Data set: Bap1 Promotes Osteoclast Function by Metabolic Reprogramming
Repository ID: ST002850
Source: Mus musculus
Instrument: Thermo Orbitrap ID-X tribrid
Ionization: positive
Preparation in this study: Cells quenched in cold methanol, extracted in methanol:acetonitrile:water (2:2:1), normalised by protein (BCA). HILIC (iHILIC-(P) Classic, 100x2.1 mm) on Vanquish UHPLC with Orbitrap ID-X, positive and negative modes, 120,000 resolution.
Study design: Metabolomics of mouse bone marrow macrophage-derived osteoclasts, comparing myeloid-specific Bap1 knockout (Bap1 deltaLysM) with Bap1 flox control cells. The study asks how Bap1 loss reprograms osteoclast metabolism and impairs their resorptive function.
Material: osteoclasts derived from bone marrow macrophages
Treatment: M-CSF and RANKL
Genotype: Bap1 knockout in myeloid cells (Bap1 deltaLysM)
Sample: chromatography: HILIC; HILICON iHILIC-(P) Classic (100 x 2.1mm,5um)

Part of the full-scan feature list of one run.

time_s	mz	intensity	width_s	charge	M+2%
733	250.941	3.5e3	25	-	-
733	214.927	3.4e3	15	-	-
735	92.037	1.2e5	17	-	-
735	74.096	2.8e4	25	-	-
735	274.865	1.3e4	26	-	-
735	252.883	6.6e3	19	-	-
735	312.821	4.5e3	8	-	-
737	125.090	3.4e3	40	-	-
739	111.080	6.1e3	25	-	-
739	175.119	2.4e3	12	-	-
741	218.186	6.3e3	38	-	-
741	160.181	3.3e3	31	-	-
741	210.112	3.1e3	23	-	-
741	154.098	2.2e3	15	-	-
743	171.113	5.1e4	41	-	-
743	112.112	1.9e4	38	-	-
743	141.114	1.5e4	8	-	-
743	188.070	5.8e3	60	-	-
743	424.793	2.5e3	15	-	-
745	198.953	6.4e4	17	-	-
745	74.096	3.3e4	8	-	-
745	90.091	2.9e4	47	-	-
745	233.915	2.6e4	119	-	-
745	235.913	2.3e4	112	-	-
745	326.873	1.1e4	33	-	-
745	478.819	9.4e3	33	-	-
745	93.040	7.0e3	51	-	-
745	604.384	6.3e3	12	-	-
745	318.300	6.2e3	57	-	-
745	473.265	5.2e3	73	-	-
745	472.039	4.3e3	19	-	-
745	161.096	3.5e3	66	-	-
745	99.067	2.8e3	35	-	-
745	167.093	2.5e3	15	-	-
747	146.980	1.7e5	30	1	-
747	146.165	9.3e4	12	-	-
747	500.801	4.6e3	27	-	-
747	109.065	3.2e3	8	-	-
747	85.040	3.2e3	29	-	-
747	180.102	3.0e3	23	-	-
